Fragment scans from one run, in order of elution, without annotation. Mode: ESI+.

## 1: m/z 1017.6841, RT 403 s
• 104.1122, 24
• 184.0739, 17
• 185.0730, 6
• 198.0939, 3
• 496.3355, 76
• 497.3416, 34
• 498.3441, 4
• 518.3210, 12
• 520.3416, 4
• 522.3531, 100
• 523.3640, 18
• 524.3636, 5
• 544.3355, 30
• 545.3295, 4
• 546.3519, 3
• 599.4285, 5
• 1017.6953, 30

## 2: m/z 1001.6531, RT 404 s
• 104.1111, 10
• 184.0749, 10
• 482.3569, 4
• 485.2664, 7
• 504.3434, 3
• 518.3192, 5
• 520.3397, 4
• 522.3552, 100
• 523.3552, 33
• 524.3551, 6
• 544.3394, 16
• 545.3384, 5

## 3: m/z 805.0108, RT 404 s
• 104.1117, 19
• 184.0739, 4
• 485.2594, 4
• 518.3224, 4
• 522.3520, 6
• 523.3598, 5
• 544.3350, 100
• 545.3406, 23
• 546.3603, 4

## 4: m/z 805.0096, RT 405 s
• 104.1111, 14
• 105.1141, 4
• 184.0777, 5
• 485.2596, 8
• 518.3423, 3
• 522.3553, 11
• 523.3531, 4
• 544.3364, 100
• 545.3351, 21
• 546.3451, 8

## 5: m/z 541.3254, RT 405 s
• 104.1112, 50
• 146.9844, 7
• 184.0747, 23
• 339.2848, 3
• 483.2472, 3
• 485.2617, 100
• 486.2617, 9

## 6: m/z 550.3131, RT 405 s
• 104.1116, 14
• 184.0736, 100
• 224.1027, 7
• 240.0986, 7
• 263.2368, 8
• 330.0163, 8
• 363.2849, 13
• 364.2915, 8
• 375.2579, 9
• 376.2889, 7
• 504.3456, 12
• 505.3454, 8
• 522.3533, 13
• 523.3558, 13
• 529.3462, 7
• 547.3469, 13
• 548.2664, 14
• 548.3502, 11

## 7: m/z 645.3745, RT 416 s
• 122.0615, 11
• 140.0722, 20
• 152.0717, 17
• 170.0831, 10
• 188.0920, 63
• 189.1006, 4
• 206.1003, 6
• 220.0341, 10
• 283.0134, 6
• 294.0764, 12
• 341.3040, 100
• 342.3058, 53
• 343.3054, 5
• 463.2137, 5
• 542.3160, 11
• 560.3264, 27
• 561.3309, 7
• 643.2747, 5

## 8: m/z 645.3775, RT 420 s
• 122.0637, 15
• 134.0615, 8
• 140.0755, 27
• 170.0885, 8
• 188.0927, 30
• 189.1064, 7
• 206.0953, 10
• 220.0349, 8
• 283.0187, 10
• 286.9885, 8
• 294.0712, 9
• 341.3026, 100
• 342.3086, 17
• 463.2272, 7
• 542.3248, 13
• 560.3348, 22
• 561.3350, 12
• 643.2965, 13

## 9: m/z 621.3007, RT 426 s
• 135.0040, 20
• 155.0131, 29
• 184.0773, 27
• 185.1414, 19
• 193.1939, 26
• 198.9740, 34
• 265.0120, 30
• 269.2209, 27
• 283.0179, 97
• 341.3019, 100
• 343.3110, 23
• 361.2727, 29
• 413.9642, 23
• 475.9917, 19
• 477.9800, 24
• 540.0038, 94
• 541.0110, 26
• 558.0046, 31

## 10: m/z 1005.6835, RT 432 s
• 104.1120, 13
• 184.0736, 5
• 487.2823, 3
• 524.3705, 100
• 525.3672, 28
• 526.3690, 7
• 546.3477, 31
• 547.3656, 6
• 548.3554, 4

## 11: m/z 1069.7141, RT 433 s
• 104.1110, 14
• 487.2777, 5
• 524.3687, 4
• 546.3502, 100
• 547.3530, 30
• 548.3557, 5
• 1069.7156, 23

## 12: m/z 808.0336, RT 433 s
• 104.1114, 13
• 184.0744, 31
• 487.2750, 13
• 524.3633, 6
• 546.3488, 100
• 547.3558, 31
• 548.3511, 8

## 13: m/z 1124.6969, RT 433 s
• 104.1106, 21
• 135.0037, 3
• 184.0730, 3
• 506.3669, 4
• 524.2725, 3
• 524.3704, 100
• 525.3741, 35
• 526.3745, 5
• 527.3157, 3
• 546.3509, 29
• 547.3414, 8
• 548.3573, 5

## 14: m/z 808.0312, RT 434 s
• 104.1116, 25
• 183.9984, 4
• 184.0745, 65
• 185.0749, 5
• 204.0843, 3
• 487.2729, 7
• 544.3353, 7
• 546.2850, 4
• 546.3492, 100
• 547.3583, 33
• 548.3552, 13

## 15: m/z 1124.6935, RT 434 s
• 104.1107, 16
• 524.3696, 100
• 525.3729, 27
• 526.3908, 4
• 546.3447, 21
• 547.3642, 5
• 936.8903, 3

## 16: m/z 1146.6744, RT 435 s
• 104.1097, 45
• 146.9807, 5
• 290.1229, 5
• 341.3086, 6
• 487.2702, 7
• 524.3677, 36
• 525.3641, 8
• 526.3810, 8
• 546.3513, 100
• 547.3552, 31
• 548.3554, 10

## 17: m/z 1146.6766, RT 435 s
• 104.1115, 26
• 105.1167, 5
• 315.0138, 5
• 487.2852, 5
• 524.3661, 25
• 525.3721, 11
• 526.3229, 5
• 526.3755, 9
• 546.3515, 100
• 547.2695, 5
• 547.3555, 18
• 548.3480, 10
• 757.5499, 4

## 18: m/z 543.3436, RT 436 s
• 104.1114, 52
• 146.9838, 6
• 184.0733, 6
• 260.0519, 3
• 361.2772, 5
• 374.2639, 3
• 487.2778, 100
• 488.2795, 9

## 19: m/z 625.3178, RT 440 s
• 176.9915, 7
• 203.0529, 15
• 265.0089, 48
• 283.0172, 100
• 341.3014, 31
• 342.3076, 15
• 351.9571, 8
• 357.0627, 11
• 381.2939, 15
• 443.2500, 46
• 444.2528, 10
• 461.2654, 13
• 540.0090, 8
• 557.9976, 10
• 622.0313, 60
• 623.0246, 22
• 623.3120, 69
• 625.3093, 8

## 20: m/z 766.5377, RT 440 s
• 86.0975, 9
• 104.1001, 6
• 124.0487, 6
• 146.9789, 6
• 155.0173, 6
• 184.0738, 100
• 185.0759, 17
• 186.0795, 6
• 187.0713, 6
• 214.1645, 7
• 321.1288, 6
• 388.2427, 7
• 487.2849, 8
• 625.5156, 17
• 626.5341, 8
• 717.1862, 6
• 747.4980, 6
• 764.5206, 6

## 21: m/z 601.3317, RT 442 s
• 98.9895, 12
• 109.1075, 3
• 155.0125, 19
• 173.0217, 4
• 261.0377, 6
• 267.2656, 4
• 335.0725, 4
• 341.3034, 100
• 342.3071, 30

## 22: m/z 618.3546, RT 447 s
• 111.1230, 7
• 130.0506, 5
• 137.1427, 6
• 155.0105, 8
• 207.1391, 4
• 245.9126, 4
• 247.1234, 4
• 287.2404, 7
• 311.9518, 5
• 335.0721, 5
• 341.3028, 100
• 342.3066, 23
• 343.3036, 5
• 393.9674, 5
• 415.9682, 5
• 475.9953, 5
• 497.9271, 4
• 540.0120, 15

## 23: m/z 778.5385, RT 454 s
• 107.0932, 4
• 122.0650, 4
• 125.0284, 4
• 135.0038, 13
• 145.0886, 4
• 146.9831, 14
• 163.1518, 4
• 184.0730, 100
• 186.0764, 4
• 298.1342, 4
• 311.1463, 7
• 387.2886, 4
• 419.3123, 5
• 577.5106, 11
• 599.5002, 9
• 719.4494, 6
• 723.3757, 4
• 723.4816, 9

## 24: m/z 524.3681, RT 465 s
• 88.0436, 6
• 95.0882, 6
• 104.1120, 26
• 123.0363, 8
• 124.0838, 8
• 125.0013, 21
• 184.0723, 100
• 186.0775, 8
• 209.0791, 6
• 258.1049, 18
• 259.1178, 6
• 267.2645, 6
• 339.1542, 8
• 341.3035, 20
• 392.2171, 7

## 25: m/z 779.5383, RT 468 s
• 125.0006, 5
• 146.9815, 29
• 164.9871, 4
• 184.0740, 100
• 185.0783, 9
• 271.9825, 3
• 306.1239, 3
• 359.0379, 5
• 401.2648, 37
• 402.2676, 11
• 421.2348, 4
• 425.2201, 3
• 425.2665, 5
• 426.2749, 7
• 577.5145, 5
• 599.5070, 8
• 600.4952, 4
• 723.4899, 6

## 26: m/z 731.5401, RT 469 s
• 184.0740, 92
• 185.0781, 3
• 377.2643, 100
• 378.2670, 25

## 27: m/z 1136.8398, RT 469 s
• 189.1480, 6
• 377.2586, 9
• 489.2926, 5
• 539.2426, 5
• 649.5206, 6
• 734.5526, 5
• 757.5598, 5
• 779.5511, 6
• 782.5616, 100
• 783.5679, 52
• 784.5801, 19

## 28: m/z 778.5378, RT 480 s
• 86.1017, 9
• 146.9852, 28
• 164.9892, 3
• 184.0743, 100
• 186.0799, 4
• 577.5165, 12
• 599.5023, 13
• 723.4944, 13

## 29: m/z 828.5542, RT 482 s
• 120.9699, 5
• 131.0858, 5
• 133.1032, 6
• 135.0088, 6
• 138.0686, 5
• 146.9855, 10
• 149.0059, 5
• 181.0862, 5
• 184.0759, 100
• 185.0776, 15
• 191.1257, 10
• 195.0972, 5
• 273.1723, 6
• 409.1703, 5
• 471.3134, 6
• 645.4590, 5
• 647.4822, 6
• 649.5223, 7

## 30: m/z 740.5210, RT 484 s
• 86.1021, 6
• 126.0229, 5
• 135.0033, 6
• 135.1042, 9
• 137.1393, 6
• 184.0748, 100
• 185.0808, 8
• 186.0772, 18
• 232.8989, 6
• 235.1293, 7
• 311.2556, 6
• 313.2711, 8
• 329.0862, 5
• 416.9407, 6
• 598.4910, 7
• 599.5051, 16
• 601.5063, 7
• 682.5000, 7

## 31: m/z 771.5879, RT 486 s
• 103.0814, 4
• 164.0110, 6
• 175.1408, 4
• 183.0648, 5
• 184.0748, 100
• 185.0806, 8
• 190.0482, 5
• 191.1253, 4
• 197.0772, 4
• 279.1935, 6
• 333.0680, 5
• 385.2699, 5
• 389.1275, 5
• 627.5237, 7
• 629.5439, 9
• 768.5404, 5
• 768.6006, 8
• 769.6027, 13

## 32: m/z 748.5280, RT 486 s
• 135.1191, 12
• 149.1191, 5
• 161.1232, 4
• 184.0733, 100
• 185.0766, 9
• 282.1963, 4
• 323.1998, 5
• 361.2668, 11
• 377.2627, 5
• 385.2191, 6
• 385.2737, 12
• 386.2818, 5
• 527.2903, 4
• 604.5629, 5
• 607.5289, 5
• 608.5723, 5
• 609.5305, 4
• 744.6238, 6

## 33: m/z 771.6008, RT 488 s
• 133.0920, 7
• 184.0731, 100
• 185.0758, 10
• 251.0835, 6
• 339.2991, 5
• 385.2835, 4
• 531.1719, 4
• 535.9256, 4
• 584.8791, 4
• 627.5181, 7
• 710.4747, 4
• 753.6214, 4
• 756.5523, 7
• 763.1771, 4
• 768.5550, 6
• 768.6028, 7
• 769.5874, 5
• 771.6064, 11

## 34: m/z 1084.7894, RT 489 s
• 697.4720, 11
• 698.4780, 5
• 756.5504, 100
• 757.5508, 44
• 758.5582, 10

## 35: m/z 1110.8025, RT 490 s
• 723.4950, 6
• 782.5668, 100
• 783.5690, 48
• 784.5701, 11

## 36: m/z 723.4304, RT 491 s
• 164.0083, 5
• 184.0752, 15
• 373.2099, 100
• 374.2144, 28
• 375.2163, 3
• 542.4775, 4
• 666.4850, 4

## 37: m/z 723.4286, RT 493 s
• 90.0690, 5
• 120.9687, 5
• 133.0918, 5
• 146.9824, 16
• 164.0169, 4
• 184.0747, 27
• 197.0780, 5
• 251.0908, 4
• 373.1456, 6
• 373.2097, 100
• 374.2123, 32
• 375.2108, 4
• 485.2017, 4
• 542.4801, 8
• 667.4769, 5
• 723.4286, 4

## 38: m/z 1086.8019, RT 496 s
• 146.9846, 6
• 697.4835, 3
• 698.4788, 5
• 723.4894, 10
• 724.4807, 5
• 733.2795, 4
• 756.5499, 31
• 757.5645, 12
• 758.5563, 4
• 782.4951, 9
• 782.5667, 100
• 783.5695, 62
• 784.5729, 26

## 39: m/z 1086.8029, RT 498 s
• 86.1049, 5
• 383.7443, 3
• 697.4725, 4
• 723.4827, 9
• 724.4966, 5
• 756.4759, 4
• 756.5513, 35
• 757.5514, 23
• 758.5654, 7
• 779.5429, 4
• 782.4447, 5
• 782.5594, 100
• 783.5641, 42
• 784.5709, 15
• 785.5848, 3

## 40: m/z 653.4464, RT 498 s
• 103.0184, 5
• 134.9981, 4
• 161.0573, 4
• 173.1189, 7
• 245.9798, 4
• 264.2652, 11
• 265.2593, 5
• 273.1419, 5
• 295.0613, 5
• 301.1366, 4
• 309.1709, 4
• 311.2752, 4
• 349.1656, 4
• 349.2123, 100
• 350.2119, 23

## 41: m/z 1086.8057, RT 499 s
• 146.9824, 6
• 279.1375, 5
• 349.2093, 5
• 367.1110, 5
• 411.1972, 5
• 573.4307, 7
• 596.2288, 5
• 599.5132, 6
• 697.4562, 6
• 723.4942, 10
• 756.5486, 50
• 757.5499, 32
• 758.5548, 9
• 782.4756, 5
• 782.5657, 100
• 783.5661, 49
• 784.5566, 11
• 795.5410, 6

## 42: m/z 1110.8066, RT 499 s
• 175.1355, 5
• 385.2446, 5
• 467.2695, 5
• 561.9991, 6
• 579.5041, 5
• 723.5081, 16
• 724.4833, 5
• 749.4962, 7
• 756.5463, 38
• 757.5602, 19
• 778.5524, 6
• 782.4457, 5
• 782.5645, 100
• 783.4816, 5
• 783.5593, 35
• 784.5775, 12
• 808.5809, 12
• 811.5132, 7

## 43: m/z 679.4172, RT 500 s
• 89.0694, 7
• 184.0734, 50
• 185.0809, 8
• 253.1705, 6
• 275.1564, 5
• 321.2231, 9
• 322.2489, 6
• 323.0936, 7
• 324.1858, 6
• 325.1218, 7
• 325.2079, 93
• 326.2081, 9
• 355.2714, 6
• 373.2138, 10
• 375.2056, 6
• 551.3339, 5
• 677.3990, 8
• 679.4178, 100

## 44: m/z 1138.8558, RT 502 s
• 723.4938, 5
• 782.5645, 100
• 783.5687, 42
• 784.5703, 12
• 808.5807, 3

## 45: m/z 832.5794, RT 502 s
• 86.1028, 7
• 146.9843, 59
• 184.0738, 76
• 341.3003, 7
• 627.5342, 15
• 628.5351, 7
• 629.5564, 6
• 645.4871, 6
• 649.5135, 70
• 650.5154, 20
• 651.5256, 15
• 773.5103, 54
• 774.5128, 26
• 775.5096, 13
• 776.5785, 5
• 828.5465, 7
• 829.5438, 7
• 832.5814, 100

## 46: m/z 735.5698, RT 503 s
• 184.0750, 100
• 185.0775, 6
• 379.2800, 93
• 380.2835, 19

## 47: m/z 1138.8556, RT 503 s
• 723.4897, 11
• 749.5319, 3
• 756.5740, 4
• 779.5717, 4
• 780.5678, 4
• 782.4440, 4
• 782.5673, 100
• 783.5716, 55
• 784.5723, 14
• 785.5666, 4
• 808.5870, 13
• 809.5897, 11
• 810.6057, 3

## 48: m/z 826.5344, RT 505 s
• 86.1001, 11
• 89.0697, 5
• 109.1067, 4
• 146.9854, 26
• 164.9920, 10
• 169.1191, 4
• 184.0742, 100
• 185.0835, 7
• 498.8918, 5
• 500.3043, 6
• 621.4988, 5
• 643.4093, 4
• 643.4703, 30
• 644.4752, 11
• 645.4897, 10
• 767.4642, 9
• 768.4671, 17
• 826.5404, 14

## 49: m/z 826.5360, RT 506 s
• 133.0907, 12
• 146.9876, 26
• 184.0725, 100
• 205.1403, 8
• 245.9149, 6
• 249.1640, 7
• 263.2440, 6
• 383.2026, 6
• 621.4968, 6
• 643.4619, 17
• 644.4631, 10
• 645.4763, 7
• 756.5488, 9
• 767.4643, 8
• 768.4485, 8
• 769.4933, 7
• 824.5551, 6
• 826.5264, 17

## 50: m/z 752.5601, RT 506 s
• 86.1025, 4
• 121.1035, 5
• 125.0092, 3
• 146.9823, 23
• 147.1022, 4
• 151.1499, 5
• 169.1979, 3
• 173.1344, 4
• 184.0744, 100
• 185.0759, 3
• 361.2687, 9
• 386.2780, 3
• 551.4939, 10
• 573.4845, 12
• 697.4793, 11

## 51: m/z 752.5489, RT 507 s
• 146.9837, 13
• 147.1071, 3
• 184.0745, 100
• 185.0740, 4
• 361.2726, 5
• 365.3041, 3
• 551.5148, 3
• 573.4809, 8
• 697.4767, 9

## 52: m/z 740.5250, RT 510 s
• 123.1197, 5
• 131.0874, 5
• 133.0872, 5
• 146.9846, 12
• 177.1137, 7
• 184.0752, 100
• 185.0782, 9
• 186.0781, 18
• 203.1769, 7
• 267.2643, 5
• 311.2614, 5
• 313.2716, 20
• 489.3006, 6
• 597.4946, 5
• 599.4938, 7
• 600.5003, 8
• 601.5067, 5
• 603.5284, 5

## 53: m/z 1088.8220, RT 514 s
• 149.0169, 5
• 295.1821, 5
• 335.2162, 4
• 405.2320, 6
• 630.9429, 4
• 697.4646, 4
• 723.4967, 14
• 756.5464, 18
• 757.5581, 8
• 758.5628, 6
• 761.6163, 6
• 782.5684, 100
• 783.4033, 4
• 783.4892, 6
• 783.5646, 41
• 784.4948, 6
• 784.5764, 12
• 808.5919, 8

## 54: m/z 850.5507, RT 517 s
• 93.0784, 7
• 103.0784, 11
• 120.9788, 6
• 133.0895, 16
• 135.0080, 8
• 147.0058, 8
• 147.1022, 7
• 160.1072, 7
• 164.1227, 8
• 166.0895, 6
• 184.0753, 100
• 191.1288, 8
• 221.1339, 6
• 284.9933, 11
• 337.1334, 6
• 461.2701, 6
• 782.5053, 6
• 782.5704, 15

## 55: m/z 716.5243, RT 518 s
• 87.0492, 6
• 122.1470, 6
• 135.0038, 10
• 135.0832, 6
• 145.0855, 5
• 147.1065, 6
• 177.1236, 6
• 184.0736, 100
• 191.1256, 11
• 219.2041, 10
• 263.2435, 8
• 282.2722, 5
• 395.2102, 6
• 573.5081, 5
• 575.4962, 37
• 576.4183, 6
• 577.5250, 12
• 670.3954, 5

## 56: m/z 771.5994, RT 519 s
• 101.0626, 5
• 161.1194, 3
• 184.0749, 100
• 185.0791, 5
• 329.1931, 5
• 386.2682, 4
• 425.2737, 4
• 496.3417, 4
• 616.4243, 3
• 626.5164, 4
• 628.5256, 8
• 629.5383, 7
• 630.5502, 3
• 697.4740, 4
• 757.5482, 6
• 768.5942, 4
• 769.5506, 8
• 771.6063, 10

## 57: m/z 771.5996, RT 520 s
• 119.0838, 4
• 143.1090, 4
• 173.1086, 5
• 184.0735, 100
• 185.0809, 13
• 191.1276, 9
• 294.1873, 5
• 353.1691, 5
• 385.2709, 16
• 407.1632, 6
• 629.5438, 4
• 630.5734, 6
• 757.5325, 4
• 760.5732, 6
• 767.5485, 5
• 768.5716, 7
• 768.6075, 8
• 769.5905, 4

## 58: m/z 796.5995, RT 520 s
• 147.1019, 6
• 175.1389, 6
• 177.1140, 8
• 184.0733, 100
• 184.8920, 6
• 185.0811, 6
• 191.1240, 14
• 202.1233, 6
• 205.1498, 13
• 293.1281, 5
• 409.2212, 6
• 651.5283, 8
• 653.5439, 5
• 760.5819, 9
• 786.5922, 8
• 792.5958, 7
• 793.5756, 9
• 794.6300, 7

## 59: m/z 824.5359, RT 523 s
• 86.1014, 15
• 146.9821, 36
• 184.0725, 100
• 185.0766, 15
• 191.1325, 10
• 509.2739, 8
• 622.4961, 9
• 637.5013, 6
• 639.5176, 6
• 643.4736, 24
• 645.4738, 33
• 756.5501, 13
• 757.5502, 10
• 767.4494, 23
• 768.4907, 7
• 769.4733, 37
• 822.5137, 8
• 822.5572, 9

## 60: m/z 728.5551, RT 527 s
• 97.1038, 6
• 101.0637, 8
• 133.0880, 11
• 146.9822, 21
• 147.0982, 6
• 184.0751, 100
• 191.1306, 7
• 337.2715, 6
• 339.2880, 43
• 340.3004, 6
• 363.2767, 6
• 377.2376, 7
• 390.2939, 7
• 542.4857, 10
• 543.4893, 8
• 666.4781, 9
• 667.4875, 8
• 668.4958, 7

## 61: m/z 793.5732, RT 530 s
• 86.1005, 5
• 133.0865, 4
• 146.9838, 18
• 147.1052, 5
• 184.0750, 100
• 185.0802, 7
• 191.1297, 7
• 587.5416, 4
• 606.5637, 4
• 613.4786, 12
• 656.5672, 4
• 731.5113, 5
• 732.4903, 4
• 733.5076, 18
• 734.5083, 9
• 737.4721, 12
• 738.4890, 4
• 790.5681, 6

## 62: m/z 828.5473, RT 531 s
• 86.1010, 6
• 146.9837, 35
• 623.4998, 13
• 624.5038, 7
• 643.4678, 21
• 644.4716, 10
• 645.4819, 83
• 646.4855, 37
• 647.4905, 7
• 649.5137, 7
• 767.4612, 18
• 768.4628, 9
• 769.4749, 77
• 770.4796, 34
• 771.4847, 9
• 773.5055, 7
• 826.5331, 21
• 828.5499, 100

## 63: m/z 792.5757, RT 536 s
• 146.9850, 10
• 184.0751, 100
• 185.0789, 10
• 191.1245, 3
• 605.5473, 5
• 649.5200, 3
• 651.5283, 4
• 733.5049, 6
• 792.5799, 5

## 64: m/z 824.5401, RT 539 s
• 86.0999, 22
• 146.9849, 32
• 177.1147, 9
• 184.0742, 100
• 191.1279, 16
• 513.2274, 8
• 621.4810, 8
• 623.4991, 23
• 643.4734, 30
• 644.4717, 23
• 645.4838, 83
• 646.4919, 8
• 756.5466, 13
• 757.5557, 9
• 767.4600, 40
• 768.4599, 17
• 769.4784, 81
• 770.4756, 8

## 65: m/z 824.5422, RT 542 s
• 86.1032, 22
• 133.0911, 16
• 146.9836, 85
• 184.0745, 100
• 185.0798, 10
• 191.1265, 21
• 249.1680, 12
• 513.2421, 14
• 621.4866, 11
• 623.5022, 32
• 643.4714, 38
• 645.4788, 69
• 646.5054, 10
• 767.4410, 16
• 767.4808, 14
• 768.4819, 10
• 769.4720, 61
• 822.5525, 17

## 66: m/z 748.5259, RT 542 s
• 133.0902, 6
• 146.0043, 7
• 164.0092, 5
• 177.1104, 8
• 184.0737, 100
• 185.0781, 10
• 203.1850, 5
• 205.1437, 5
• 279.2663, 5
• 361.2747, 8
• 364.2577, 6
• 385.2244, 5
• 385.2680, 19
• 605.5490, 6
• 605.8856, 5
• 609.5117, 5
• 704.4796, 5
• 746.5168, 8

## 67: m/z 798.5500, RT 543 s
• 86.1027, 6
• 89.0674, 7
• 133.0862, 6
• 146.9854, 28
• 147.1032, 5
• 161.1197, 3
• 184.0739, 100
• 185.0747, 14
• 597.4903, 4
• 617.4615, 4
• 619.3718, 3
• 619.4667, 20
• 620.4683, 6
• 655.5651, 5
• 656.5632, 4
• 741.4548, 3
• 743.4581, 18
• 795.5842, 4

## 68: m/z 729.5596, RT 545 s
• 107.0852, 5
• 109.1069, 3
• 145.1292, 4
• 147.1017, 4
• 184.0740, 100
• 185.0773, 8
• 250.1191, 3
• 265.2519, 5
• 337.2722, 5
• 339.2961, 14
• 340.2982, 9
• 365.3036, 11
• 390.2774, 4
• 727.5627, 3

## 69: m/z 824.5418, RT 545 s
• 87.0505, 8
• 133.0914, 13
• 146.9830, 34
• 147.1016, 9
• 184.0731, 100
• 185.0778, 12
• 425.2202, 6
• 623.5157, 13
• 643.4725, 19
• 644.4777, 7
• 645.4857, 81
• 646.4811, 9
• 698.4806, 6
• 756.5466, 21
• 767.4536, 26
• 768.4606, 7
• 769.4799, 69
• 822.5363, 7

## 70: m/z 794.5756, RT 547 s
• 133.0877, 10
• 184.0730, 100
• 185.0774, 13
• 191.1298, 11
• 194.1205, 6
• 219.1611, 6
• 271.1574, 7
• 373.2231, 6
• 651.5257, 8
• 655.5491, 8
• 725.5842, 6
• 733.4946, 11
• 757.5741, 5
• 760.5836, 6
• 761.5911, 5
• 782.5643, 6
• 791.5531, 7
• 792.5721, 15

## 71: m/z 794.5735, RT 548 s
• 86.1031, 7
• 133.0882, 8
• 143.1129, 8
• 159.1418, 5
• 177.1107, 7
• 184.0748, 100
• 185.0785, 13
• 191.1298, 7
• 235.2437, 5
• 326.2327, 6
• 385.2764, 5
• 651.5410, 13
• 655.5668, 12
• 728.5383, 4
• 760.5897, 9
• 761.5909, 6
• 782.5654, 5
• 792.5703, 17

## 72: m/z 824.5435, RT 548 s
• 86.1036, 10
• 133.0890, 6
• 146.9829, 25
• 159.1391, 8
• 184.0731, 100
• 191.1277, 7
• 219.1595, 7
• 573.4832, 7
• 623.5123, 7
• 643.4572, 20
• 645.4863, 66
• 646.4717, 7
• 756.5415, 11
• 757.5631, 8
• 767.4667, 9
• 768.4800, 8
• 769.4724, 58
• 770.4597, 11

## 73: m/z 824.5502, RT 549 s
• 146.9857, 52
• 171.1020, 8
• 177.1177, 16
• 184.0747, 100
• 185.0742, 11
• 191.1247, 7
• 213.1073, 8
• 623.4867, 7
• 643.4603, 12
• 644.4702, 7
• 645.4824, 68
• 646.4892, 11
• 697.4682, 8
• 756.5374, 15
• 757.5430, 12
• 767.4478, 19
• 769.4710, 64
• 770.4755, 11

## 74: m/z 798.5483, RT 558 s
• 95.0895, 3
• 146.9841, 16
• 161.1159, 5
• 164.9912, 3
• 184.0750, 100
• 185.0784, 8
• 191.1298, 3
• 273.8293, 3
• 619.4664, 12
• 655.5663, 4
• 743.4540, 9
• 782.5613, 3
• 798.5493, 4

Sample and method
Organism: Mus musculus
Mass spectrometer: maXis 4G
Material: liver
Extract: methanol-water (7:3)
Treatment: PLT bile acid gavage
Study: Bile acids gavage experiment
